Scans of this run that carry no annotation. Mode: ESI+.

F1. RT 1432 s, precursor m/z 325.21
{"mzs": [307.992, 307.026, 297.139, 289.215, 282.224, 281.311, 280.028, 278.870, 269.097, 268.120, 267.023, 263.168, 257.200, 237.087],
 "intensities": [10, 79, 9, 11, 5, 7, 7, 3, 100, 25, 8, 4, 3, 3]}

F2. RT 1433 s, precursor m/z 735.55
{"mzs": [717.193, 702.686, 691.261, 688.994, 673.575, 622.224, 619.968, 618.694, 615.811, 589.535, 546.987, 477.151, 443.364, 395.168],
 "intensities": [95, 31, 32, 100, 20, 23, 24, 19, 19, 17, 16, 25, 19, 32]}

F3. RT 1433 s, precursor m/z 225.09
{"mzs": [208.099, 207.066, 206.061, 197.153, 189.037, 184.036, 183.195, 179.207, 165.035, 164.180, 146.923, 123.009, 104.931, 100.083],
 "intensities": [18, 100, 20, 14, 19, 16, 7, 19, 39, 11, 62, 6, 61, 7]}

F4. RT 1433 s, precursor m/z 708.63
{"mzs": [691.098, 689.991, 673.052, 672.038, 668.965, 665.441, 664.031, 663.340, 657.747, 648.379, 628.939, 581.373, 576.950, 427.365],
 "intensities": [100, 58, 35, 18, 17, 23, 16, 19, 25, 15, 32, 26, 24, 21]}

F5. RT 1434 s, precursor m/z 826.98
{"mzs": [809.109, 808.566, 782.308, 747.479, 746.307, 745.417, 722.353, 701.729, 664.348, 663.170, 601.907, 569.132, 503.206, 452.905],
 "intensities": [57, 100, 45, 31, 42, 29, 53, 47, 75, 25, 30, 31, 21, 28]}

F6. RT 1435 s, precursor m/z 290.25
{"mzs": [273.126, 272.082, 262.156, 248.236, 246.064, 244.156, 231.072, 230.272, 203.213, 177.125, 175.081, 135.125, 121.082, 94.942],
 "intensities": [14, 50, 6, 7, 13, 10, 7, 5, 9, 100, 21, 49, 40, 14]}

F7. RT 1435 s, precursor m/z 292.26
{"mzs": [277.207, 275.134, 274.059, 264.206, 260.123, 256.043, 250.242, 249.214, 248.168, 247.176, 246.213, 232.130, 229.936, 219.177],
 "intensities": [4, 14, 33, 7, 3, 3, 6, 2, 2, 3, 11, 4, 3, 100]}

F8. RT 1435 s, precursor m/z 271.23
{"mzs": [255.948, 254.107, 253.025, 243.121, 235.205, 230.033, 229.023, 227.033, 226.189, 224.892, 212.098, 211.044, 204.236, 197.059],
 "intensities": [8, 13, 100, 14, 61, 16, 19, 10, 9, 8, 10, 19, 6, 8]}

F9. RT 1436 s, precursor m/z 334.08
{"mzs": [322.229, 317.070, 316.227, 315.136, 298.070, 290.138, 288.057, 280.083, 274.214, 272.077, 271.067, 261.911, 237.079, 209.227],
 "intensities": [10, 17, 100, 37, 8, 26, 19, 24, 9, 11, 8, 11, 8, 7]}

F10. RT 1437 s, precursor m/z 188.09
{"mzs": [173.012, 171.056, 169.975, 160.018, 155.940, 146.076, 144.168, 142.023, 132.080, 129.075, 127.915, 125.936, 83.903, 60.034],
 "intensities": [11, 11, 100, 13, 4, 25, 8, 10, 8, 5, 25, 66, 17, 6]}

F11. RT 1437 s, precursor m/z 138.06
{"mzs": [130.148, 123.008, 119.903, 109.864, 108.889, 96.919, 95.970, 94.954, 94.121, 92.921, 82.011],
 "intensities": [5, 6, 17, 38, 3, 28, 100, 5, 6, 6, 11]}

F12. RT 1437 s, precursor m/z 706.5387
{"mzs": [696.908, 689.445, 688.199, 675.357, 663.865, 662.595, 661.382, 652.090, 645.235, 644.580, 610.218, 587.149, 453.197, 316.169],
 "intensities": [31, 49, 100, 34, 19, 19, 23, 33, 45, 40, 24, 45, 20, 35]}

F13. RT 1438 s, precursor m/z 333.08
{"mzs": [316.118, 315.217, 314.217, 305.113, 301.270, 297.112, 286.990, 275.010, 273.068, 272.156, 271.107, 269.037, 259.222, 235.125],
 "intensities": [11, 100, 31, 22, 10, 16, 21, 6, 7, 10, 16, 8, 8, 6]}

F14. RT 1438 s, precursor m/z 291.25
{"mzs": [274.143, 273.111, 263.184, 261.172, 249.136, 247.119, 245.194, 178.194, 177.151, 175.154, 136.142, 134.988, 120.981, 95.116],
 "intensities": [34, 100, 14, 8, 17, 13, 17, 37, 40, 15, 15, 24, 30, 9]}

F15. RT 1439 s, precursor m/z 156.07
{"mzs": [138.987, 137.901, 128.166, 125.829, 113.908, 112.993, 112.027, 111.076, 109.976, 100.873, 100.129, 95.868, 74.003, 72.907],
 "intensities": [15, 100, 14, 5, 65, 7, 5, 3, 27, 2, 3, 12, 11, 49]}

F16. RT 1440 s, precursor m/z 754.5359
{"mzs": [736.405, 710.430, 709.348, 696.018, 695.368, 693.509, 692.584, 680.284, 673.946, 614.239, 571.548, 506.452, 400.242, 320.179],
 "intensities": [5, 2, 2, 1, 100, 1, 2, 1, 1, 2, 17, 1, 2, 2]}

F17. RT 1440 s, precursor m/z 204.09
{"mzs": [189.149, 187.096, 186.007, 176.068, 167.929, 163.119, 162.009, 148.076, 144.021, 138.117, 134.131, 125.989, 121.863, 83.997],
 "intensities": [6, 3, 100, 4, 40, 2, 5, 2, 3, 13, 3, 54, 1, 2]}

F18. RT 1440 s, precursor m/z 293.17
{"mzs": [275.979, 275.105, 265.165, 257.216, 247.116, 234.092, 233.060, 230.966, 220.158, 219.160, 207.157, 201.239, 171.146, 165.167],
 "intensities": [22, 100, 7, 14, 19, 6, 14, 6, 37, 63, 24, 7, 11, 6]}

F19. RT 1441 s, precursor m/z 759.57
{"mzs": [740.783, 699.615, 692.079, 678.824, 677.947, 677.172, 658.220, 657.379, 643.056, 613.556, 513.045, 498.270, 409.407, 393.062],
 "intensities": [100, 25, 26, 24, 27, 38, 49, 75, 53, 41, 26, 45, 26, 54]}

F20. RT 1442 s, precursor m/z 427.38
{"mzs": [410.284, 409.093, 397.319, 391.318, 385.381, 383.134, 381.397, 369.069, 353.113, 344.987, 329.968, 327.295, 287.088, 269.215],
 "intensities": [46, 100, 9, 19, 10, 24, 12, 18, 8, 8, 10, 8, 20, 31]}

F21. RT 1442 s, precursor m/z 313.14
{"mzs": [296.059, 295.127, 285.235, 281.292, 277.000, 271.153, 269.159, 267.139, 257.201, 243.224, 204.913, 148.926, 144.950, 91.024],
 "intensities": [12, 86, 17, 12, 15, 16, 11, 15, 11, 8, 100, 45, 8, 14]}

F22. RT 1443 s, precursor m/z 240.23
{"mzs": [223.037, 222.049, 212.159, 208.012, 205.128, 204.174, 198.206, 194.009, 184.964, 168.214, 166.004, 130.054, 120.922, 111.085],
 "intensities": [29, 100, 27, 8, 16, 7, 21, 13, 13, 8, 9, 24, 6, 13]}

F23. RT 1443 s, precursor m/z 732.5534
{"mzs": [714.403, 712.748, 688.207, 686.882, 671.926, 670.137, 561.003, 549.471, 534.493, 496.211, 478.542, 476.562, 320.364, 268.147],
 "intensities": [46, 69, 66, 38, 21, 21, 28, 45, 20, 81, 100, 89, 23, 18]}

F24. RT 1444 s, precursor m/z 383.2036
{"mzs": [365.193, 347.148, 340.034, 336.873, 327.175, 309.031, 281.198, 271.065, 267.050, 225.085, 209.871, 207.055, 192.955, 180.989],
 "intensities": [9, 3, 1, 2, 100, 2, 12, 2, 27, 2, 1, 3, 1, 2]}

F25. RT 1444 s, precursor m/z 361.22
{"mzs": [344.144, 343.069, 342.201, 333.142, 325.106, 319.033, 317.201, 315.272, 305.203, 303.030, 262.041, 259.019, 255.231, 185.018],
 "intensities": [2, 15, 2, 2, 2, 2, 1, 2, 1, 2, 1, 100, 2, 9]}

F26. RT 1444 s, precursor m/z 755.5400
{"mzs": [737.304, 736.717, 724.257, 719.086, 711.689, 696.382, 695.290, 627.306, 598.996, 572.299, 550.329, 486.323, 378.956, 372.835],
 "intensities": [16, 5, 5, 4, 9, 100, 17, 4, 3, 20, 6, 4, 4, 3]}

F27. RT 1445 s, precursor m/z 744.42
{"mzs": [727.385, 725.935, 714.305, 707.336, 701.501, 698.106, 647.831, 603.397, 593.036, 384.154, 383.272, 366.250, 328.103, 327.102],
 "intensities": [4, 4, 3, 2, 3, 3, 2, 6, 2, 100, 61, 4, 3, 3]}

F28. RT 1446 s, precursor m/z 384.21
{"mzs": [367.220, 366.156, 348.203, 342.312, 340.147, 338.085, 328.167, 327.052, 282.145, 281.065, 268.153, 267.096, 226.171, 208.061],
 "intensities": [5, 14, 4, 3, 4, 3, 100, 25, 15, 3, 18, 9, 3, 5]}

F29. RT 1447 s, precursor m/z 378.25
{"mzs": [361.060, 360.090, 359.208, 347.247, 346.223, 342.380, 336.293, 333.227, 332.215, 331.360, 319.099, 318.237, 306.188, 247.138],
 "intensities": [100, 26, 9, 4, 2, 3, 3, 4, 3, 3, 11, 4, 2, 2]}

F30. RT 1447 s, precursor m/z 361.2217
{"mzs": [344.988, 344.096, 343.394, 333.144, 317.114, 316.112, 298.076, 287.894, 287.242, 259.993, 258.914, 233.911, 185.953, 185.098],
 "intensities": [8, 19, 5, 4, 4, 4, 5, 14, 5, 100, 65, 4, 9, 10]}

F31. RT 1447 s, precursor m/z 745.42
{"mzs": [727.570, 727.060, 710.241, 701.793, 700.021, 683.693, 676.704, 665.166, 603.241, 452.202, 385.274, 384.227, 383.202, 257.199],
 "intensities": [24, 45, 19, 14, 15, 24, 17, 16, 17, 19, 100, 75, 71, 16]}

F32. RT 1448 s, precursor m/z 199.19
{"mzs": [180.918, 170.999, 164.091, 163.132, 156.908, 152.834, 126.110, 122.031, 107.102, 98.058, 96.013, 85.947, 83.941, 83.016],
 "intensities": [100, 31, 14, 14, 41, 19, 13, 26, 13, 16, 13, 14, 12, 28]}

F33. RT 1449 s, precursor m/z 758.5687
{"mzs": [741.213, 740.226, 701.402, 697.483, 691.164, 680.245, 638.279, 568.780, 485.362, 478.200, 457.305, 424.871, 407.375, 334.209],
 "intensities": [55, 100, 13, 28, 41, 11, 17, 10, 12, 48, 22, 15, 27, 29]}

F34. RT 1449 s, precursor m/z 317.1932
{"mzs": [300.147, 299.059, 271.190, 270.136, 266.129, 259.268, 257.031, 255.148, 251.192, 245.105, 243.078, 239.297, 237.243, 229.189],
 "intensities": [12, 100, 48, 9, 9, 8, 29, 30, 20, 17, 17, 7, 14, 20]}

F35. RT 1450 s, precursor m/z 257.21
{"mzs": [243.030, 240.087, 239.016, 230.150, 229.220, 225.029, 221.084, 215.148, 210.967, 201.149, 198.893, 198.146, 196.911, 183.150],
 "intensities": [12, 13, 37, 4, 10, 100, 8, 6, 6, 4, 5, 6, 5, 4]}

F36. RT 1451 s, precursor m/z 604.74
{"mzs": [588.190, 587.244, 586.323, 569.069, 568.494, 560.497, 558.446, 544.838, 523.474, 517.331, 389.052, 335.245, 224.255, 188.040],
 "intensities": [22, 93, 100, 23, 24, 28, 24, 21, 56, 23, 25, 37, 26, 27]}

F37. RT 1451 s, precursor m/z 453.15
{"mzs": [435.171, 434.189, 421.312, 418.259, 416.881, 416.018, 410.185, 407.089, 393.060, 392.097, 391.230, 372.050, 354.345, 330.047],
 "intensities": [100, 35, 10, 10, 20, 11, 18, 13, 13, 12, 10, 11, 17, 13]}

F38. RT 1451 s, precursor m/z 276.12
{"mzs": [261.262, 259.207, 258.042, 247.163, 245.086, 240.041, 234.977, 234.147, 232.015, 230.195, 216.191, 215.214, 211.950, 159.078],
 "intensities": [8, 11, 100, 7, 7, 6, 10, 17, 12, 21, 15, 6, 9, 6]}

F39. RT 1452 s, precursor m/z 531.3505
{"mzs": [531.351, 514.345, 513.237, 499.449, 495.038, 487.228, 486.154, 485.485, 472.140, 469.394, 443.506, 403.242, 331.084, 306.050],
 "intensities": [100, 4, 7, 2, 4, 3, 2, 3, 2, 2, 3, 3, 12, 1]}

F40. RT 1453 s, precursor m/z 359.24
{"mzs": [342.225, 341.204, 331.145, 327.264, 323.311, 317.150, 316.219, 315.298, 313.279, 301.177, 299.200, 259.302, 249.159, 209.246],
 "intensities": [22, 100, 11, 6, 10, 6, 7, 6, 16, 5, 18, 6, 7, 8]}

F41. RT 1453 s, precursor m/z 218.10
{"mzs": [203.011, 201.020, 200.072, 190.119, 189.090, 186.070, 176.997, 176.028, 175.016, 167.899, 158.956, 148.141, 138.119, 125.896],
 "intensities": [25, 16, 74, 33, 19, 52, 29, 41, 13, 100, 13, 11, 15, 37]}

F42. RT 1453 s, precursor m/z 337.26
{"mzs": [322.007, 320.200, 319.169, 309.178, 301.125, 296.171, 294.997, 293.095, 291.993, 291.110, 278.088, 277.210, 275.204, 261.166],
 "intensities": [4, 11, 100, 7, 19, 5, 8, 7, 8, 6, 4, 4, 11, 4]}

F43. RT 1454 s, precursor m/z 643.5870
{"mzs": [634.414, 626.159, 625.234, 599.468, 570.719, 565.231, 564.046, 563.255, 555.876, 515.104, 498.476, 483.281, 468.329, 281.091],
 "intensities": [11, 41, 100, 12, 15, 9, 12, 17, 20, 16, 9, 14, 9, 21]}

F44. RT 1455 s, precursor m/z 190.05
{"mzs": [175.155, 172.905, 171.996, 162.043, 159.030, 158.059, 154.036, 149.020, 148.024, 146.834, 145.906, 145.088, 121.081, 120.152],
 "intensities": [10, 16, 41, 16, 5, 6, 5, 100, 17, 6, 7, 5, 7, 9]}

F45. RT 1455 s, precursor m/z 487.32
{"mzs": [470.198, 469.104, 459.360, 454.725, 443.360, 431.115, 429.252, 427.196, 426.257, 386.041, 373.312, 370.142, 345.205, 287.070],
 "intensities": [33, 100, 12, 12, 18, 9, 10, 12, 10, 11, 13, 10, 11, 19]}

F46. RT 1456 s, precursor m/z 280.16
{"mzs": [262.946, 262.071, 252.269, 235.149, 234.259, 224.097, 221.067, 220.006, 205.840, 204.856, 168.008, 164.179, 149.984, 148.977],
 "intensities": [7, 31, 6, 3, 7, 3, 6, 10, 100, 34, 7, 5, 13, 23]}

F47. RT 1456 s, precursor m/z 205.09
{"mzs": [190.125, 188.056, 187.008, 177.027, 169.085, 163.967, 163.041, 161.064, 155.054, 148.918, 145.055, 126.989, 126.108, 123.109],
 "intensities": [5, 8, 39, 19, 5, 4, 9, 4, 4, 100, 6, 7, 4, 4]}

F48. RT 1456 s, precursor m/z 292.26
{"mzs": [276.137, 275.185, 274.102, 264.988, 264.182, 251.067, 249.990, 247.257, 246.049, 233.207, 232.081, 219.118, 192.201, 178.142],
 "intensities": [3, 5, 28, 8, 5, 6, 5, 7, 4, 4, 3, 100, 3, 3]}

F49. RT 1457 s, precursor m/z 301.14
{"mzs": [284.152, 283.021, 282.183, 273.113, 259.053, 258.259, 257.082, 255.153, 245.095, 242.172, 241.236, 232.957, 226.018, 201.059],
 "intensities": [13, 100, 30, 16, 16, 10, 13, 18, 8, 13, 10, 8, 10, 9]}

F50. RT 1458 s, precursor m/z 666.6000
{"mzs": [657.692, 649.151, 648.238, 631.111, 630.329, 622.345, 563.476, 550.235, 520.156, 434.694, 419.243, 347.312, 320.171, 286.990],
 "intensities": [36, 54, 100, 27, 19, 57, 47, 29, 54, 41, 21, 17, 23, 18]}

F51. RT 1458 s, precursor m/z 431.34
{"mzs": [414.169, 413.179, 395.257, 387.328, 386.165, 385.076, 373.248, 372.302, 371.255, 369.188, 363.064, 360.151, 257.252, 198.840],
 "intensities": [5, 100, 4, 5, 7, 11, 5, 4, 4, 4, 4, 5, 3, 5]}

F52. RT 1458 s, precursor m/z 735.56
{"mzs": [717.797, 716.889, 700.297, 691.515, 677.316, 673.155, 671.418, 548.484, 427.059, 404.284, 357.288, 350.169, 293.838, 287.202],
 "intensities": [80, 72, 69, 71, 40, 93, 80, 50, 42, 43, 42, 43, 100, 40]}

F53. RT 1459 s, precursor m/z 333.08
{"mzs": [315.089, 314.218, 305.111, 304.363, 297.298, 290.229, 289.148, 288.202, 287.280, 277.154, 271.035, 268.923, 254.310, 171.109],
 "intensities": [100, 26, 7, 5, 8, 12, 10, 13, 12, 6, 6, 8, 8, 6]}

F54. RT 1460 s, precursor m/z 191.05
{"mzs": [176.095, 175.136, 174.016, 172.911, 162.985, 162.154, 154.965, 150.073, 149.120, 145.151, 134.920, 134.154, 120.849, 109.137],
 "intensities": [27, 9, 42, 52, 77, 26, 9, 100, 75, 16, 29, 25, 26, 13]}

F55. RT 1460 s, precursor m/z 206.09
{"mzs": [191.028, 189.120, 187.995, 177.957, 176.950, 165.091, 164.109, 163.138, 159.987, 149.944, 148.996, 148.052, 136.129, 123.938],
 "intensities": [10, 34, 100, 42, 10, 14, 28, 9, 13, 59, 54, 12, 7, 8]}

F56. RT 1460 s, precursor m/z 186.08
{"mzs": [171.162, 169.016, 167.942, 157.940, 150.016, 144.075, 141.920, 138.106, 129.946, 126.980, 125.971, 124.044, 97.865, 59.954],
 "intensities": [4, 2, 100, 7, 2, 31, 5, 8, 4, 6, 29, 2, 4, 2]}

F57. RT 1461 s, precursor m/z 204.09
{"mzs": [189.161, 187.243, 186.011, 176.137, 168.025, 162.025, 161.169, 158.128, 156.186, 148.119, 144.049, 138.015, 125.950, 83.964],
 "intensities": [8, 7, 100, 9, 45, 4, 3, 4, 3, 4, 4, 11, 68, 2]}

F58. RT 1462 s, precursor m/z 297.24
{"mzs": [281.218, 280.178, 279.106, 269.087, 265.244, 261.097, 256.144, 254.964, 253.059, 252.084, 251.050, 227.229, 203.030, 183.040],
 "intensities": [3, 9, 100, 9, 4, 5, 4, 4, 7, 3, 10, 3, 3, 21]}

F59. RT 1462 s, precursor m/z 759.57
{"mzs": [742.224, 741.126, 724.133, 722.464, 716.928, 701.315, 696.472, 613.366, 579.389, 545.003, 490.562, 480.115, 429.329, 393.096],
 "intensities": [28, 100, 40, 17, 20, 32, 12, 12, 12, 13, 21, 20, 18, 15]}

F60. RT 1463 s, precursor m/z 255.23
{"mzs": [240.111, 237.176, 227.093, 219.193, 213.063, 209.924, 209.150, 199.084, 196.178, 195.124, 191.195, 185.145, 171.179, 135.175],
 "intensities": [11, 53, 6, 8, 7, 5, 100, 9, 5, 8, 45, 6, 6, 6]}

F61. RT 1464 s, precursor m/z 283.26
{"mzs": [266.106, 265.143, 256.075, 255.136, 247.275, 241.127, 239.024, 237.071, 227.079, 224.128, 213.242, 184.923, 180.998, 163.193],
 "intensities": [12, 100, 6, 11, 11, 8, 8, 9, 7, 7, 7, 6, 6, 8]}

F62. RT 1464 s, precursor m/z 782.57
{"mzs": [765.096, 764.516, 763.848, 746.126, 738.701, 723.347, 702.173, 695.870, 646.133, 602.413, 590.036, 488.847, 325.348, 315.197],
 "intensities": [62, 45, 48, 41, 46, 46, 69, 46, 67, 59, 48, 56, 93, 100]}

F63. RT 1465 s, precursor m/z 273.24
{"mzs": [256.015, 255.101, 245.100, 243.112, 242.203, 237.022, 229.958, 229.255, 227.204, 214.041, 213.059, 203.023, 199.033, 185.042],
 "intensities": [23, 100, 38, 8, 7, 8, 13, 10, 11, 17, 12, 10, 11, 8]}

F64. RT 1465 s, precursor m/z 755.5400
{"mzs": [738.004, 711.443, 696.464, 695.533, 692.665, 683.235, 634.881, 594.211, 572.422, 571.643, 502.814, 418.460, 389.378, 366.992],
 "intensities": [3, 4, 100, 21, 3, 3, 5, 3, 26, 7, 3, 4, 4, 4]}

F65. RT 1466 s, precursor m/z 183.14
{"mzs": [168.051, 165.012, 155.131, 146.991, 141.959, 141.057, 138.915, 137.918, 124.065, 123.024, 111.051, 108.922, 105.115, 97.095],
 "intensities": [11, 100, 24, 8, 74, 43, 23, 28, 8, 7, 24, 9, 9, 6]}

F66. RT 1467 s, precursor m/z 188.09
{"mzs": [171.186, 169.975, 167.056, 160.056, 159.097, 146.030, 142.158, 128.970, 128.081, 125.932, 114.041, 111.119, 95.994, 84.097],
 "intensities": [12, 100, 6, 39, 3, 24, 25, 4, 15, 50, 7, 5, 4, 4]}

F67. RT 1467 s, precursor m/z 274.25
{"mzs": [257.072, 256.082, 246.165, 242.199, 233.197, 232.025, 231.166, 228.071, 218.277, 214.161, 201.246, 200.198, 198.166, 196.216],
 "intensities": [39, 100, 32, 15, 19, 35, 18, 19, 13, 23, 13, 11, 12, 10]}

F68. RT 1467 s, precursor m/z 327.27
{"mzs": [310.164, 309.183, 291.249, 284.126, 283.078, 281.002, 272.084, 268.165, 253.065, 248.997, 240.304, 226.238, 214.889, 125.024],
 "intensities": [10, 100, 9, 6, 10, 10, 5, 7, 5, 6, 7, 5, 6, 6]}

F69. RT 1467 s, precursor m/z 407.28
{"mzs": [389.871, 389.129, 371.170, 361.093, 339.142, 328.341, 326.265, 321.295, 305.078, 294.951, 264.990, 221.247, 174.871, 151.184],
 "intensities": [10, 100, 12, 27, 10, 8, 7, 11, 6, 6, 38, 10, 8, 9]}

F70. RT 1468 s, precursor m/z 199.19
{"mzs": [184.065, 182.065, 181.011, 171.018, 156.971, 153.142, 140.133, 125.035, 120.968, 108.075, 98.019, 96.915, 94.935, 82.972],
 "intensities": [14, 10, 100, 19, 17, 15, 13, 10, 13, 15, 15, 13, 11, 16]}

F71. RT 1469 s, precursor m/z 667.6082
{"mzs": [650.146, 648.910, 637.236, 623.105, 613.163, 585.177, 578.583, 575.380, 540.077, 463.180, 446.072, 416.063, 396.988, 353.250],
 "intensities": [96, 100, 24, 40, 29, 59, 26, 21, 43, 18, 53, 19, 22, 34]}

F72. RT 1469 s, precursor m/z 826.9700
{"mzs": [809.457, 758.673, 748.214, 737.343, 711.034, 699.953, 653.162, 625.072, 617.736, 554.282, 533.183, 525.091, 488.227, 400.179],
 "intensities": [100, 29, 50, 24, 38, 34, 37, 33, 21, 27, 40, 23, 47, 27]}

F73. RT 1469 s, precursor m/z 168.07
{"mzs": [150.986, 149.999, 139.939, 138.088, 125.964, 125.111, 123.980, 122.078, 110.058, 108.901, 108.051, 97.957, 96.134, 84.073],
 "intensities": [23, 51, 15, 34, 100, 9, 23, 7, 7, 12, 13, 13, 4, 3]}

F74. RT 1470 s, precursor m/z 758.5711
{"mzs": [749.335, 740.948, 740.192, 723.249, 722.420, 720.833, 714.153, 709.671, 612.425, 567.318, 555.000, 466.930, 436.004, 241.076],
 "intensities": [41, 41, 74, 55, 58, 61, 100, 40, 56, 55, 82, 55, 45, 79]}

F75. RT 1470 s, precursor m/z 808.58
{"mzs": [765.244, 764.482, 761.501, 748.990, 746.333, 732.033, 700.801, 616.927, 601.163, 553.238, 538.346, 477.390, 434.029, 311.151],
 "intensities": [77, 54, 53, 100, 60, 55, 80, 45, 62, 67, 55, 54, 49, 95]}

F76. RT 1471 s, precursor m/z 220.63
{"mzs": [204.999, 204.040, 203.127, 202.038, 193.166, 185.112, 179.092, 178.172, 176.053, 175.015, 164.042, 161.035, 149.996, 145.009],
 "intensities": [16, 55, 73, 100, 13, 8, 12, 32, 11, 12, 11, 16, 10, 10]}

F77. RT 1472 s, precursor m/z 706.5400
{"mzs": [689.288, 688.244, 671.591, 664.337, 662.283, 661.337, 646.010, 645.471, 631.824, 566.401, 421.085, 373.259, 331.035, 271.744],
 "intensities": [100, 18, 19, 23, 34, 33, 18, 19, 25, 19, 15, 16, 13, 20]}

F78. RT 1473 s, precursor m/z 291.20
{"mzs": [274.040, 273.046, 264.132, 263.008, 259.060, 249.167, 247.025, 246.111, 245.117, 231.179, 221.213, 204.815, 203.173, 160.860],
 "intensities": [29, 100, 10, 24, 15, 18, 10, 12, 19, 17, 10, 19, 10, 14]}

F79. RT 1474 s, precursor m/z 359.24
{"mzs": [342.102, 341.128, 340.337, 332.145, 331.122, 329.237, 323.245, 316.093, 315.210, 313.098, 299.067, 267.131, 251.130, 218.092],
 "intensities": [21, 100, 25, 9, 11, 6, 11, 8, 23, 10, 4, 6, 5, 4]}

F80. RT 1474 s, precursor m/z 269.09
{"mzs": [254.151, 252.070, 251.087, 241.089, 240.302, 227.161, 225.129, 223.153, 213.157, 212.186, 195.014, 194.000, 148.917, 109.129],
 "intensities": [2, 6, 23, 2, 2, 5, 3, 2, 2, 2, 100, 43, 2, 2]}

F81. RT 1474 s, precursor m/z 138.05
{"mzs": [130.015, 120.953, 119.995, 110.039, 109.134, 95.989, 94.987, 93.890, 92.120, 82.084, 80.877, 68.973, 55.940],
 "intensities": [6, 8, 13, 19, 2, 100, 7, 2, 2, 12, 2, 13, 11]}

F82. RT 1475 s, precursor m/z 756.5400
{"mzs": [747.141, 738.272, 712.311, 697.331, 695.226, 688.944, 688.027, 673.902, 652.888, 595.242, 577.961, 537.391, 424.919, 416.164],
 "intensities": [13, 28, 11, 100, 11, 22, 16, 15, 13, 13, 15, 9, 14, 8]}

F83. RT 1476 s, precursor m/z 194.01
{"mzs": [177.067, 175.957, 175.039, 165.995, 153.043, 152.112, 150.952, 150.035, 149.018, 148.032, 135.878, 134.971, 133.962, 123.091],
 "intensities": [26, 100, 27, 39, 34, 29, 22, 32, 13, 24, 17, 38, 12, 15]}

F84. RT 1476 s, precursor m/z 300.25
{"mzs": [283.050, 282.136, 272.222, 268.054, 254.143, 243.203, 241.166, 240.019, 230.174, 228.145, 214.176, 200.073, 173.081, 89.883],
 "intensities": [49, 100, 20, 7, 12, 8, 11, 26, 14, 8, 8, 7, 7, 67]}

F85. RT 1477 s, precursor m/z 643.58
{"mzs": [626.133, 625.198, 608.134, 599.274, 556.472, 545.169, 520.819, 515.363, 485.375, 464.012, 459.934, 365.352, 336.949, 330.051],
 "intensities": [36, 100, 45, 23, 22, 35, 22, 34, 49, 26, 24, 24, 22, 23]}

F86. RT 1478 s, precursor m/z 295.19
{"mzs": [280.018, 278.117, 277.029, 276.223, 267.004, 263.133, 259.139, 255.091, 251.213, 249.239, 239.188, 236.069, 222.064, 221.077],
 "intensities": [8, 13, 100, 6, 13, 8, 8, 6, 9, 11, 10, 11, 7, 8]}

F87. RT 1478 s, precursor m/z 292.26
{"mzs": [274.908, 274.026, 264.195, 261.274, 256.143, 250.122, 249.281, 247.030, 246.115, 234.034, 233.153, 232.067, 219.104, 204.230],
 "intensities": [13, 23, 4, 2, 3, 2, 3, 2, 8, 3, 3, 2, 100, 2]}

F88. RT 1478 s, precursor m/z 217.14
{"mzs": [202.237, 199.024, 190.024, 189.020, 181.125, 176.007, 175.159, 174.184, 173.079, 172.020, 171.064, 157.100, 135.012, 128.847],
 "intensities": [6, 100, 6, 5, 5, 6, 9, 4, 7, 4, 3, 3, 5, 4]}

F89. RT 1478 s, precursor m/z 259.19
{"mzs": [244.164, 242.114, 241.119, 232.143, 231.119, 229.116, 218.127, 216.969, 216.095, 215.273, 214.109, 199.980, 199.236, 185.152],
 "intensities": [4, 6, 100, 5, 10, 6, 5, 8, 3, 4, 4, 4, 3, 3]}

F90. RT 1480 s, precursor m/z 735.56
{"mzs": [718.085, 717.235, 688.923, 686.450, 667.141, 659.220, 655.323, 652.652, 645.822, 633.162, 627.008, 545.666, 373.760, 357.363],
 "intensities": [100, 98, 44, 49, 82, 68, 43, 47, 42, 87, 63, 43, 60, 73]}

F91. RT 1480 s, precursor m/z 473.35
{"mzs": [464.866, 456.296, 455.151, 436.803, 431.235, 430.321, 428.193, 427.394, 415.411, 413.324, 411.262, 387.340, 370.374, 297.261],
 "intensities": [8, 18, 58, 7, 98, 11, 8, 8, 13, 100, 8, 9, 10, 7]}

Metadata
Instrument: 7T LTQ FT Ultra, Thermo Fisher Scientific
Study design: Dissolved organic matter in reef seawater was profiled to test how sponge metabolism changes its composition. Seawater entering (inhalant) and exiting (exhalent) two Caribbean sponge species was compared with off reef seawater.
Run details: run type: pooled QC; method: reverse phase LC, positive ESI, FT-ICR
Project: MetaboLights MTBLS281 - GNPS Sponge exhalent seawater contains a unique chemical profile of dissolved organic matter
